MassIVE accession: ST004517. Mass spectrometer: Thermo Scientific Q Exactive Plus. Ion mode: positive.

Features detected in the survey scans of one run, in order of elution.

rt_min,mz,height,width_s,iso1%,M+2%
12.86,525.3623,6.3e5,5,-,-
12.86,532.3672,5.5e5,3,-,-
12.86,207.0174,5.2e5,71,-,-
12.87,500.3604,9.4e5,5,55,-
12.87,478.3472,9.3e5,5,49,-
12.89,454.3006,3.7e6,4,23,-
12.89,456.3343,9.3e5,5,57,-
12.90,526.3577,1.1e6,5,29,-
12.90,371.2577,8.3e5,3,-,-
12.90,434.3214,6.3e5,5,53,-
12.91,244.2270,3.8e6,3,-,-
12.91,762.5561,4.7e5,5,36,-
12.93,138.9952,1.0e6,48,-,-
12.94,227.2004,2.4e6,3,13,-
12.94,159.9691,9.0e5,21,-,-
12.95,200.9955,1.2e6,20,-,-
12.95,688.4833,8.7e5,9,32,8
12.95,406.3312,5.3e5,3,-,-
12.95,718.5299,5.2e5,6,37,-
12.95,113.0166,4.5e5,63,-,-
12.96,385.3421,2.6e6,3,26,-
12.96,139.9878,2.5e6,72,-,-
12.96,346.3314,1.0e6,4,-,-
12.96,193.1748,1.0e6,3,-,-
12.96,223.9883,8.4e5,23,-,-
12.96,170.0964,5.1e5,2,-,-
12.96,551.3763,4.8e5,3,63,-
12.96,472.3427,4.6e5,3,-,-
12.96,256.2997,4.5e5,9,-,-
12.98,330.3364,3.8e6,4,19,-
12.98,507.3504,6.3e5,4,48,-
12.98,529.3630,4.7e5,4,55,-
12.98,328.3572,4.6e5,3,-,-
12.99,626.1865,1.8e6,2,35,-
12.99,631.1418,1.4e6,2,30,-
12.99,163.9904,1.4e6,63,-,-
12.99,609.1597,1.3e6,2,-,-
12.99,600.3947,5.6e5,12,28,-
12.99,377.1956,5.2e5,2,-,-
13.00,450.3574,1.3e6,5,29,-
13.00,375.2892,1.2e6,3,-,-
13.00,657.4776,9.8e5,7,35,11
13.00,97.9687,7.4e5,67,-,-
13.00,488.2453,6.4e5,3,-,-
13.00,485.3370,6.1e5,5,48,-
13.00,382.0871,5.8e5,2,-,-
13.02,383.3306,8.5e5,5,27,-
13.02,540.3734,6.4e5,5,34,-
13.02,614.4104,5.6e5,9,-,-
13.02,463.3243,5.4e5,5,39,-
13.02,441.3113,4.5e5,4,43,-
13.03,144.9820,3.1e6,48,-,-
13.03,419.3516,1.5e6,3,-,-
13.03,401.3411,8.8e5,3,31,-
13.03,569.3890,7.9e5,6,26,-
13.04,110.5216,2.0e6,3,-,-
13.04,416.3550,1.2e6,3,-,-
13.04,526.3215,8.9e5,4,27,-
13.04,639.4472,4.8e5,5,74,-
13.04,286.3103,4.6e5,5,18,-
13.06,462.3423,9.7e5,2,-,-
13.06,617.4342,5.4e5,5,56,-
13.06,313.2371,4.8e5,3,-,-
13.07,498.3266,2.2e6,5,27,-
13.07,595.4210,5.4e5,5,77,-
13.08,411.3578,1.4e6,4,28,-
13.08,483.3075,1.1e6,4,31,-
13.08,299.2579,9.1e5,3,-,-
13.08,356.3521,7.1e5,4,30,-
13.08,461.3256,6.4e5,5,-,-
13.08,281.2473,6.2e5,4,-,-
13.10,520.3391,1.6e6,3,37,-
13.10,322.2587,9.2e5,2,-,-
13.10,443.3150,8.8e5,4,32,-
13.10,573.4079,8.0e5,5,69,-
13.10,498.3631,7.8e5,2,-,-
13.10,199.1689,6.8e5,4,-,-
13.11,87.2868,3.7e6,2,-,-
13.11,415.2810,3.7e6,3,-,-
13.11,839.5102,2.8e6,3,54,-
13.11,488.2452,2.6e6,4,44,24
13.11,87.3982,2.0e6,2,-,-
13.11,366.2848,1.8e6,3,-,-
13.11,452.3367,1.8e6,3,31,105
13.11,87.2852,1.5e6,2,-,-
13.11,616.4056,1.3e6,2,-,-
13.11,529.2715,1.1e6,4,28,94
13.11,398.3048,1.1e6,2,-,-
13.11,551.3944,9.7e5,5,83,-
13.11,529.3812,9.6e5,5,61,-
13.11,444.3680,8.9e5,3,-,-
13.11,195.1377,8.6e5,3,-,-
13.11,243.2106,8.1e5,3,-,-
13.11,247.1291,7.9e5,4,-,-
13.11,215.1793,7.8e5,3,-,-
13.11,472.3419,7.4e5,5,-,-
13.11,91.0541,7.3e5,3,-,-
13.11,105.0697,6.5e5,3,-,-
13.11,321.2573,6.5e5,2,-,-
13.11,118.0649,6.1e5,3,-,-
13.11,520.8680,5.7e5,4,42,-
13.11,189.1635,5.5e5,2,-,-
13.11,135.1165,5.4e5,3,-,-
13.11,119.0853,4.7e5,5,-,-
13.11,147.1166,4.7e5,2,-,-
13.11,434.3257,4.6e5,2,-,-
13.11,328.3205,4.5e5,3,-,-
13.11,121.1009,4.5e5,3,-,-
13.11,133.1010,4.5e5,3,-,-
13.11,95.0853,4.4e5,2,-,-
13.12,355.2630,3.4e6,3,29,33
13.12,400.3418,2.8e6,3,-,-
13.12,413.2658,2.6e6,3,-,-
13.12,805.5578,2.2e6,3,-,-
13.12,507.3682,1.3e6,5,51,-
13.12,445.2034,5.5e5,3,-,-
13.13,424.3414,7.1e5,5,-,-
13.15,600.4310,2.8e6,5,31,6
13.15,485.3551,1.4e6,5,53,-
13.15,672.4885,1.4e6,7,36,-
13.15,399.3577,7.2e5,4,-,-
13.15,583.4045,4.5e5,5,-,-
13.16,512.3421,3.7e6,4,28,-
13.16,394.2772,2.1e6,3,-,-
13.16,463.3421,1.2e6,6,42,-
13.16,306.2425,1.1e6,2,-,-
13.16,111.5218,6.6e5,19,-,-
13.17,99.5121,2.1e6,36,-,-
13.17,468.3679,1.2e6,3,30,-
13.17,441.3289,8.8e5,5,37,-
13.17,415.3203,8.6e5,7,22,-
13.19,297.2326,3.9e6,4,23,-
13.19,584.3998,9.5e5,5,28,-
13.20,383.3307,2.1e6,4,27,-
13.20,401.3413,1.5e6,3,31,-
13.21,349.2373,1.0e6,2,-,-
13.21,311.1675,9.8e5,3,-,-
13.21,165.0909,9.2e5,3,-,-
13.21,408.2930,5.9e5,2,29,-
13.21,536.3709,5.8e5,5,55,-
13.21,558.3844,4.8e5,4,62,-
13.24,514.3580,5.4e5,5,50,-
13.24,239.6645,4.8e5,4,31,-
13.25,276.1593,1.1e6,2,-,-
13.25,272.2219,7.1e5,6,12,-
13.25,492.3450,6.6e5,5,45,-
13.25,746.5247,4.9e5,16,-,-
13.25,438.3061,4.7e5,2,-,-
13.25,658.4372,4.7e5,12,31,-
13.27,457.3672,1.8e6,3,34,-
13.27,291.1953,1.2e6,3,-,-
13.27,470.3321,6.3e5,4,51,-
13.27,439.3568,5.5e5,3,-,-
13.28,584.3624,6.2e5,5,30,-
13.29,732.5458,3.4e6,7,42,11
13.29,556.4037,1.0e6,6,27,-
13.29,454.2925,6.2e5,4,-,-
13.29,598.4156,5.4e5,5,29,-
13.31,644.4573,4.2e6,6,34,14
13.31,196.1515,1.4e6,2,-,-
13.31,624.4421,5.0e5,6,70,-
13.31,715.5196,5.0e5,8,43,-
13.31,627.4308,4.8e5,6,35,-
13.31,737.5012,4.6e5,6,40,-
13.32,556.3688,2.2e6,5,31,5
13.32,512.3786,1.4e6,5,24,-
13.32,237.2212,1.2e6,2,-,-
13.32,368.1880,7.8e5,2,-,-
13.33,496.3390,1.7e6,4,28,-
13.33,602.4287,6.3e5,5,64,-
13.35,468.3526,2.1e6,4,25,-
13.35,410.3109,8.1e5,2,-,-
13.35,580.4155,8.0e5,6,62,-
13.35,322.2587,6.3e5,2,-,-
13.35,454.3370,5.3e5,2,-,-
13.36,424.3263,4.0e6,3,22,-
13.36,643.1414,2.7e6,3,37,-
13.36,621.1593,2.0e6,2,35,-
13.36,279.2317,9.5e5,3,19,-
13.36,558.4023,8.5e5,6,63,-
13.36,366.2849,8.0e5,3,-,-
13.36,429.2819,6.9e5,3,-,-
13.37,380.3003,2.7e6,3,20,-
13.37,110.5217,1.2e6,18,-,-
13.37,441.2994,9.0e5,3,30,-
13.37,385.2556,7.3e5,3,-,-
13.37,336.2741,6.7e5,4,-,-
13.37,363.2737,6.6e5,3,-,-
13.37,687.1677,6.0e5,3,-,-
13.37,319.2477,4.4e5,3,-,-
13.39,536.3888,9.4e5,6,65,-
13.39,358.3676,7.9e5,6,22,-
13.39,341.2297,5.3e5,4,-,-
13.39,534.4510,5.0e5,3,-,-
13.40,297.2423,9.0e5,4,17,-
13.40,493.3518,4.7e5,5,-,-
13.41,514.3759,9.2e5,6,68,-
13.41,413.3735,8.3e5,2,-,-
13.41,471.3393,7.0e5,3,56,-
13.42,449.3266,1.7e6,3,48,-
